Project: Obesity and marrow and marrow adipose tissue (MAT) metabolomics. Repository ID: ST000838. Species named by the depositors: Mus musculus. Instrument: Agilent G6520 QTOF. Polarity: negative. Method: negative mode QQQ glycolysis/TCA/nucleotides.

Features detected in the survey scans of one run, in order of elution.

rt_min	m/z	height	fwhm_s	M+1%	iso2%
16.40	155.948	1.1e3	87	-	-
16.40	372.138	1.0e3	72	-	-
16.40	579.333	9.9e2	11	-	-
16.44	421.223	1.1e3	12	-	-
16.44	360.142	9.1e2	18	-	-
16.45	261.063	1.4e3	9	-	-
16.45	435.281	8.1e2	12	-	-
16.45	358.160	7.7e2	36	-	-
16.47	419.211	1.2e3	14	-	-
16.47	276.934	1.0e3	65	-	-
16.47	346.102	8.5e2	11	-	-
16.47	546.308	8.0e2	6	-	-
16.49	673.346	1.4e3	82	-	-
16.49	418.229	1.1e3	6	-	-
16.49	416.274	1.1e3	21	-	-
16.49	346.095	9.3e2	18	-	-
16.49	417.185	8.3e2	17	-	-
16.49	227.202	8.0e2	29	-	-
16.52	263.111	1.1e3	16	-	-
16.53	259.924	1.4e3	140	-	-
16.53	272.888	1.4e3	31	-	-
16.53	442.868	1.0e3	20	-	-
16.53	514.291	1.0e3	49	-	-
16.55	198.956	1.9e3	58	-	-
16.55	449.295	1.4e3	16	-	-
16.55	477.268	1.1e3	10	-	-
16.55	221.844	1.0e3	77	-	-
16.57	445.243	1.2e3	15	-	-
16.58	313.911	1.5e3	148	-	-
16.58	329.095	1.5e3	14	-	-
16.58	223.031	1.2e3	8	-	-
16.58	209.063	1.1e3	11	-	-
16.62	447.264	1.1e3	22	-	-
16.63	505.280	1.8e3	168	37	-
16.63	389.124	1.4e3	8	-	-
16.63	270.900	1.3e3	8	-	-
16.63	518.287	1.1e3	8	-	-
16.63	325.178	9.6e2	7	-	-
16.63	259.821	7.8e2	9	-	-
16.65	419.217	1.1e3	10	-	-
16.65	545.294	1.1e3	36	-	-
16.65	390.257	9.5e2	17	-	-
16.67	546.318	9.5e2	36	-	-
16.67	665.337	9.4e2	82	-	-
16.67	401.201	9.0e2	44	-	-
16.68	365.893	1.6e3	33	-	-
16.68	317.097	1.4e3	38	-	-
16.68	699.361	8.8e2	19	-	-
16.70	447.267	1.1e3	21	-	-
16.70	474.250	1.0e3	6	-	-
16.70	259.817	9.9e2	27	-	-
16.70	477.268	7.9e2	13	-	-
16.72	516.276	1.0e3	6	-	-
16.72	209.067	9.9e2	48	-	-
16.72	541.282	8.6e2	12	-	-
16.73	365.892	1.5e3	146	-	-
16.73	440.876	1.1e3	30	-	-
16.73	275.110	1.0e3	18	-	-
16.73	500.264	7.7e2	7	-	-
16.75	348.882	1.3e3	19	-	-
16.75	289.112	1.1e3	6	-	-
16.75	233.102	1.1e3	12	-	-
16.75	261.058	1.1e3	7	-	-
16.75	418.228	1.1e3	10	-	-
16.75	352.861	1.0e3	35	-	-
16.75	475.275	8.7e2	25	-	-
16.77	335.906	1.5e3	43	-	-
16.77	460.238	1.1e3	30	-	-
16.77	421.226	9.8e2	8	-	-
16.77	464.273	9.7e2	15	-	-
16.77	346.097	9.4e2	14	-	-
16.77	591.330	8.5e2	6	-	-
16.78	253.019	1.6e3	17	-	-
16.78	338.900	1.4e3	162	-	-
16.78	434.298	1.3e3	57	-	-
16.78	119.018	1.2e3	13	-	-
16.80	446.244	1.4e3	17	-	-
16.82	329.091	1.8e3	17	-	-
16.82	250.981	1.7e3	12	-	-
16.82	284.271	1.2e3	23	-	-
16.82	636.359	8.6e2	14	-	-
16.83	491.270	1.3e3	75	-	-
16.83	153.869	9.4e2	26	-	-
16.83	699.348	8.8e2	5	-	-
16.85	191.024	1.6e3	10	-	-
16.85	270.903	1.6e3	8	-	-
16.85	474.251	1.3e3	7	-	-
16.85	532.315	1.2e3	71	-	-
16.85	445.244	9.9e2	4	-	-
16.85	403.189	9.8e2	43	-	-
16.85	500.272	9.6e2	7	-	-
16.85	664.343	8.0e2	19	-	-
16.87	397.868	1.0e3	33	-	-
16.87	112.990	8.1e2	13	-	-
16.88	248.047	1.4e3	28	-	-
16.88	294.891	1.4e3	97	-	-
16.88	330.978	1.0e3	14	-	-
16.88	579.332	1.0e3	25	-	-
16.88	519.279	8.9e2	26	52	-
16.88	209.062	8.9e2	7	-	-
